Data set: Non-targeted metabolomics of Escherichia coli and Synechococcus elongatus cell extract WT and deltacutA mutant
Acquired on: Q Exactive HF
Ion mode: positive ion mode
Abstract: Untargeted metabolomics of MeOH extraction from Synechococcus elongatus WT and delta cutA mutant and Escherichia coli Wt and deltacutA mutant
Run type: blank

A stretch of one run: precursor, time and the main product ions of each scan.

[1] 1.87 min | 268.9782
73.0475 3
131.0014 4
149.0115 9
167.0223 5
177.0060 6
224.2582 3
268.9773 100

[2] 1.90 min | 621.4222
74.0970 100
75.9859 3
105.0472 3
124.0033 3
132.8857 3
147.1856 6
161.0841 3
183.1621 46
183.8530 3
185.1588 12
213.2241 3
221.9859 5

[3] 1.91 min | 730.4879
53.0112 3
74.0969 100
147.1853 13
183.1622 86
185.1588 13
218.0019 13
303.3253 6
364.4261 4

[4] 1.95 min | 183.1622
57.0705 9
74.0969 100
80.9455 2
90.9039 6
108.9141 7
113.9633 3
116.9660 5
120.9139 8
126.9245 5
134.9294 4
138.9245 5
146.9739 5
152.9400 10
155.9741 3
164.9395 2
164.9842 19
170.9765 4

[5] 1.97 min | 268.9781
131.0012 4
149.0117 9
177.0060 12
195.0179 3
223.8558 3
224.2447 3
268.9774 100

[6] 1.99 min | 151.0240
81.0703 24
90.9037 20
133.0347 100
151.0240 71

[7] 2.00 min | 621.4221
52.0008 2
74.0969 100
113.9216 3
147.1855 7
183.1619 42
185.1593 12
327.8492 3

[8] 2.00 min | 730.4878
74.0969 100
147.1857 13
148.9735 3
183.1621 87
185.1595 16
218.0113 16
303.3446 4
391.1819 4
403.2842 4
650.0928 3
705.8444 4

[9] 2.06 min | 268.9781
66.9379 2
73.0469 3
131.0018 4
149.0122 5
177.0068 6
195.0154 3
224.2440 5
248.1187 2
268.9772 100

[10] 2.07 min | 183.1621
57.0705 8
74.0969 100
90.9036 7
108.9142 6
116.9664 6
120.9138 9
126.9241 4
134.9292 5
138.9240 7
144.9598 2
146.9736 6
152.9398 9
155.9749 3
164.9410 2
164.9845 21
170.9761 4

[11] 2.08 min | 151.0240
103.0241 41
133.0344 100
151.0241 81

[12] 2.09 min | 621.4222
63.9601 3
74.0970 100
87.9743 3
147.1857 10
154.2022 3
183.1619 59
185.1590 14
303.3087 4
303.3441 7
464.3828 4
538.6731 4

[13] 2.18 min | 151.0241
54.0254 20
95.0856 37
103.0245 20
106.9644 19
133.0345 100
151.0236 100

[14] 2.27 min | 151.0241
65.0476 19
67.0549 19
75.1104 24
103.0248 23
133.0349 100
151.0243 92

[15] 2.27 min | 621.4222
56.9349 2
74.0970 100
147.1855 9
183.1624 59
185.1591 14
300.8812 3
303.3260 9
303.3621 3
359.3128 3

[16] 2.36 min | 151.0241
81.0704 26
95.0498 20
107.0868 22
133.0348 80
151.0236 100

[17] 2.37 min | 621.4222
74.0969 100
147.1854 14
183.1623 51
185.1592 8
303.3227 14
449.4375 6
459.7890 5

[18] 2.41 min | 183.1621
57.0705 8
74.0970 100
90.9036 7
108.9142 8
113.9640 2
116.9663 6
120.9140 10
126.9245 4
134.9297 5
138.9241 6
142.9814 3
146.9740 5
152.9397 10
164.9845 22
170.9768 4

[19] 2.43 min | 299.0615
73.0472 4
84.0477 3
91.0576 4
137.9995 4
216.8618 24
240.7507 4
253.2411 4
281.0498 8
283.0277 20
285.0281 8
288.0642 4
299.0614 100

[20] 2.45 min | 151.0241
51.0585 19
133.0345 100
151.0242 71

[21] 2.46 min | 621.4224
74.0970 100
147.1855 10
158.9295 3
183.1621 57
185.1592 12
303.3152 6

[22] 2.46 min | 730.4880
74.0969 100
78.0458 4
147.1853 17
183.1623 95
185.1590 20
218.0251 15
303.3397 5

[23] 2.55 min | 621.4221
74.0970 100
147.1857 12
183.1621 61
185.1596 13
192.1897 4
225.0135 5
394.7877 3
421.4543 4

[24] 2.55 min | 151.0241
50.0139 26
57.0339 27
63.9210 23
93.0696 24
103.0242 33
105.0698 27
107.0855 36
133.0350 93
151.0241 100

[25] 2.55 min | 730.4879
74.0970 100
147.1856 20
157.8392 4
176.9420 4
181.9469 5
183.1622 94
185.1590 15
218.0126 21
292.2279 9
303.3281 5
445.9184 4
446.8298 4
693.6295 4

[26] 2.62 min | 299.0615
61.9857 3
73.0476 4
216.8570 18
216.8840 10
281.0506 9
283.0305 21
285.0279 8
299.0617 100

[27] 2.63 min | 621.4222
71.9520 3
74.0970 100
84.0197 2
147.1860 8
183.1621 49
185.1597 10
360.8242 2
403.1886 3
417.8437 3

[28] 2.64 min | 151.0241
95.0852 24
103.0244 28
109.0658 33
133.0347 100
151.0240 95

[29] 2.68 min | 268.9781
131.0012 4
141.8676 2
149.0116 6
177.0072 5
187.9809 2
224.2458 4
268.9773 100

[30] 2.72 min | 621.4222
59.0643 3
74.0970 100
147.1856 12
183.1622 57
185.1592 12
389.6772 3
501.0381 3

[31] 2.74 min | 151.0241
82.0661 19
90.0478 20
103.0236 27
128.0204 25
130.0322 20
133.0343 100
151.0240 85

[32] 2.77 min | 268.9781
58.9205 3
131.0014 3
149.0111 9
177.0067 9
195.0185 4
268.9771 100

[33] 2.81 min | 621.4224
74.0970 100
119.0750 3
147.1852 11
183.1623 47
185.1586 13
197.0114 3
245.7786 2
303.3111 4
461.0299 3
575.6194 3

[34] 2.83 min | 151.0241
58.9014 28
79.9978 25
80.8918 27
81.0706 32
103.0246 39
109.0650 37
133.0344 74
151.0244 100

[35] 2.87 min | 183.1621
57.0705 10
72.9376 2
74.0970 100
90.9035 8
102.9483 2
108.9140 8
116.9654 4
120.9137 8
126.9243 5
134.9291 4
138.9244 6
146.9739 7
152.9400 11
155.9750 2
164.9396 2
164.9843 24
170.9766 3

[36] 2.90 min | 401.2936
73.0040 2
74.0970 100
147.1852 4
183.1620 12
216.7731 17
303.3130 4
303.3464 3

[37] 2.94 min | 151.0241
62.0217 25
103.0246 55
109.0645 28
123.0803 28
133.0344 98
151.0242 100

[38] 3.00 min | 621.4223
57.0705 3
74.0970 100
147.1859 10
183.1622 48
185.1594 13
234.1692 3
303.3333 6

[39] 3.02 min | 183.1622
57.0705 10
72.9377 2
74.0970 100
80.9457 2
90.9038 7
108.9141 8
116.9661 6
120.9138 7
126.9246 5
134.9298 4
138.9243 7
146.9742 4
152.9404 10
164.9845 22
170.9769 3

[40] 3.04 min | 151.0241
79.9351 19
95.0863 21
103.0241 28
133.0343 100
151.0239 66

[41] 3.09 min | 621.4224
74.0970 100
147.1857 12
183.1621 51
185.1593 12
216.7580 23
303.3258 7
313.8536 3
426.3839 3

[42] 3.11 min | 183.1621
57.0705 8
74.0970 100
80.9456 2
90.9036 5
108.9142 6
116.9660 4
120.9138 5
126.9245 3
134.9296 4
138.9245 6
146.9737 6
152.9398 10
155.9750 2
164.9844 19
170.9766 2

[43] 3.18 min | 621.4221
74.0969 100
92.8794 3
147.1852 8
150.1756 3
183.1623 50
185.1586 13
195.1752 3
198.9914 3
216.7711 7
303.3243 7
414.2058 3

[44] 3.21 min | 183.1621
57.0705 8
74.0970 100
90.9037 7
108.9140 6
116.9657 4
120.9139 8
126.9247 4
134.9295 4
138.9241 6
146.9739 5
152.9398 8
164.9844 17
170.9765 4

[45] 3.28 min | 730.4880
74.0970 100
108.1233 3
136.8646 4
147.1854 13
183.1623 97
185.1596 21
221.9840 8
292.2288 7

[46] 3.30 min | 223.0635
56.9654 18
73.0473 17
91.0576 18
100.9912 6
105.0453 4
131.0016 32
149.0120 100
167.0238 21
207.0336 15
209.0116 25
223.0664 35

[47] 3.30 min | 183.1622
57.0705 9
72.9378 2
74.0969 100
90.9036 7
108.9142 5
113.9642 2
116.9659 4
120.9141 7
126.9243 3
134.9294 3
138.9246 6
142.9831 2
146.9738 5
152.9402 9
155.9749 2
164.9844 17
170.9777 4

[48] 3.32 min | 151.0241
70.0174 20
72.9074 21
95.0857 32
103.0239 29
123.0798 21
133.0345 95
151.0242 100

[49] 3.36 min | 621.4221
74.0970 100
89.8832 3
147.1854 11
183.1620 49
185.1589 13
222.8470 6
342.7061 3

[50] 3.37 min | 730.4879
55.8909 4
74.0970 100
89.9854 3
147.1855 14
183.1621 89
185.1589 18
191.9594 4
294.2242 4
303.3064 5
303.3415 9
364.1880 4
605.0515 4
619.4333 4
686.1591 4

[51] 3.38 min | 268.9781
83.0543 3
91.0582 3
131.0018 6
143.8327 3
149.0121 9
152.9072 3
177.0072 6
224.2525 7
268.9774 100

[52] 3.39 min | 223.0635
56.9654 19
73.0472 17
91.0577 25
98.9750 6
131.0016 39
149.0121 100
164.9148 6
167.0227 20
172.0287 7
187.9958 6
207.0326 18
209.0115 22
216.8635 35
223.0651 43

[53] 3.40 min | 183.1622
57.0705 10
74.0970 100
90.9036 3
108.9142 5
116.9660 4
120.9139 6
126.9245 3
134.9294 3
138.9244 3
142.9816 2
146.9737 4
152.9401 7
155.9745 3
164.9403 2
164.9843 14
170.9767 3

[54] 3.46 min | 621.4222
61.0513 3
74.0969 100
86.0332 4
101.9275 3
117.0539 3
133.8761 4
147.1858 11
183.1619 54
185.1599 15
303.3445 7
492.8774 4
548.0239 3

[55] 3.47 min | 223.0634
56.9654 17
67.0401 4
73.0472 20
91.0580 22
93.0550 5
94.0869 4
100.9915 8
112.9911 5
121.0442 5
131.0014 42
149.0119 100
167.0225 23
172.0287 5
207.0331 20
209.0114 23
218.0163 25
223.0652 36

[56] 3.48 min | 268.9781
73.0478 3
77.0235 3
131.0017 4
149.0112 11
177.0067 7
224.2443 4
268.9776 100

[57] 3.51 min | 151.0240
60.9200 22
103.0239 27
109.0649 27
124.1433 22
133.0342 100
151.0241 91

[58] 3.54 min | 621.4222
74.0969 100
77.0641 3
147.1857 12
183.1623 56
185.1594 17
214.8177 3
216.9595 3
274.8089 3
333.9281 3

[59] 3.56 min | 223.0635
56.9654 18
73.0473 16
91.0575 20
93.0543 6
100.9916 6
112.9911 6
131.0016 42
149.0121 100
150.9460 5
167.0227 29
207.0325 18
209.0112 23
223.0654 39

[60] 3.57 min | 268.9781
129.9699 3
130.1230 4
131.0012 5
149.0118 10
177.0064 7
195.0166 4
221.9897 7
268.9776 100
